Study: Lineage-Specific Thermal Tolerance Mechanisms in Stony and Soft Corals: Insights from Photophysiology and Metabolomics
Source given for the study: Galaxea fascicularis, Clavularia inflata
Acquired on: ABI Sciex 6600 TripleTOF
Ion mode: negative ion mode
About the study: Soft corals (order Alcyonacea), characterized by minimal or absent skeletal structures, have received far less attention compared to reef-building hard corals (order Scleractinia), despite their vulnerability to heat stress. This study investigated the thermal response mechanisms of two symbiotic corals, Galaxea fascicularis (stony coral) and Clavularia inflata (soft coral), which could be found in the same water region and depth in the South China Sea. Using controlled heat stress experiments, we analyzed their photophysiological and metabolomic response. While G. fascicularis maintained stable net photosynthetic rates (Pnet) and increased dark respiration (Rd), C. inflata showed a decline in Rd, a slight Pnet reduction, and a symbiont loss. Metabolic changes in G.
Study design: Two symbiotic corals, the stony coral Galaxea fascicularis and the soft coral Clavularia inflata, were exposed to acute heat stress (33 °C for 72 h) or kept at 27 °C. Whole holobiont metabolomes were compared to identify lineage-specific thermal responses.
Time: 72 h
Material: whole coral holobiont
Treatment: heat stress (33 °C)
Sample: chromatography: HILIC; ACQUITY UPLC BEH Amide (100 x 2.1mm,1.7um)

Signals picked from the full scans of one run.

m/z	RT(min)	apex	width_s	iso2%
180.842	1.22	2.1e6	7	-
939.674	1.22	1.7e6	4	-
381.265	1.22	1.7e6	14	-
136.999	1.22	1.2e6	37	-
459.250	1.22	1.1e6	4	-
151.999	1.22	1.0e6	24	-
331.192	1.23	6.9e6	22	-
109.004	1.23	6.4e6	5	-
82.030	1.23	5.4e6	99	-
146.000	1.23	1.3e6	52	-
304.812	1.23	1.1e6	16	-
777.483	1.23	9.9e5	4	-
968.711	1.23	9.3e5	3	-
265.181	1.24	5.4e6	12	-
178.844	1.24	1.7e6	9	-
167.036	1.24	1.7e6	100	-
188.002	1.24	1.4e6	8	-
151.015	1.24	1.4e6	18	-
387.148	1.25	4.9e6	9	-
389.164	1.25	3.7e6	8	-
938.671	1.25	2.4e6	5	-
924.654	1.25	2.3e6	7	-
192.030	1.25	2.1e6	20	-
727.557	1.25	1.8e6	13	-
94.005	1.25	1.6e6	84	-
293.176	1.25	1.5e6	9	-
611.411	1.25	1.1e6	16	-
170.047	1.25	1.1e6	92	-
115.030	1.25	1.0e6	24	-
110.940	1.25	1.0e6	5	-
535.305	1.25	8.0e5	7	-
88.169	1.25	7.8e5	5	-
177.005	1.25	7.4e5	5	-
102.010	1.27	2.1e6	81	-
625.269	1.27	2.1e6	7	-
790.486	1.27	2.0e6	12	-
104.025	1.27	1.8e6	82	-
762.455	1.27	1.7e6	13	-
155.036	1.27	1.2e6	13	-
787.466	1.27	1.1e6	8	-
181.016	1.27	9.4e5	37	-
320.231	1.27	7.9e5	5	-
361.238	1.27	7.5e5	5	-
98.036	1.27	6.6e5	11	-
768.487	1.28	6.2e6	13	-
114.934	1.28	2.8e6	72	-
187.025	1.28	1.9e6	10	-
166.051	1.28	1.5e6	11	-
1067.542	1.28	1.4e6	7	-
139.040	1.28	1.3e6	3	-
178.051	1.28	1.2e6	10	-
357.207	1.28	1.1e6	6	-
145.052	1.28	1.1e6	99	-
136.040	1.28	9.9e5	11	-
176.010	1.28	8.0e5	35	-
197.058	1.28	7.4e5	33	-
230.997	1.28	7.3e5	15	-
434.259	1.28	6.7e5	4	-
156.031	1.28	5.6e5	4	-
99.020	1.29	7.8e6	17	-
712.537	1.29	1.9e6	15	-
626.328	1.29	1.5e6	7	-
628.326	1.29	1.2e6	5	-
86.001	1.29	1.1e6	5	-
123.020	1.29	9.2e5	42	-
210.023	1.29	7.2e5	6	-
349.215	1.29	6.3e5	3	-
117.021	1.30	4.1e6	111	-
758.506	1.30	3.3e6	12	-
148.040	1.30	2.2e6	9	-
661.339	1.30	2.1e6	12	-
124.040	1.30	2.1e6	9	-
170.997	1.30	1.9e6	9	-
461.290	1.30	1.9e6	9	-
134.895	1.30	1.5e6	24	-
638.432	1.30	1.4e6	14	-
579.285	1.30	1.3e6	7	-
160.015	1.30	1.1e6	6	-
780.506	1.30	1.0e6	6	-
166.026	1.30	6.3e5	5	-
563.230	1.31	3.1e6	7	-
165.092	1.31	2.0e6	6	-
118.927	1.31	1.6e6	44	-
129.970	1.31	1.5e6	40	-
169.016	1.31	9.1e5	43	-
185.082	1.31	8.5e5	4	-
83.001	1.31	8.2e5	44	-
150.992	1.31	7.2e5	6	-
761.451	1.32	3.8e6	11	-
141.021	1.32	2.4e6	86	-
735.436	1.32	2.1e6	11	-
623.413	1.32	1.8e6	13	-
193.000	1.32	1.7e6	21	-
123.979	1.32	1.4e6	17	-
596.394	1.32	1.3e6	13	-
150.056	1.32	1.1e6	22	-
713.541	1.32	1.0e6	11	-
549.410	1.32	9.3e5	8	-
231.016	1.32	9.1e5	7	-
180.034	1.32	8.9e5	3	-
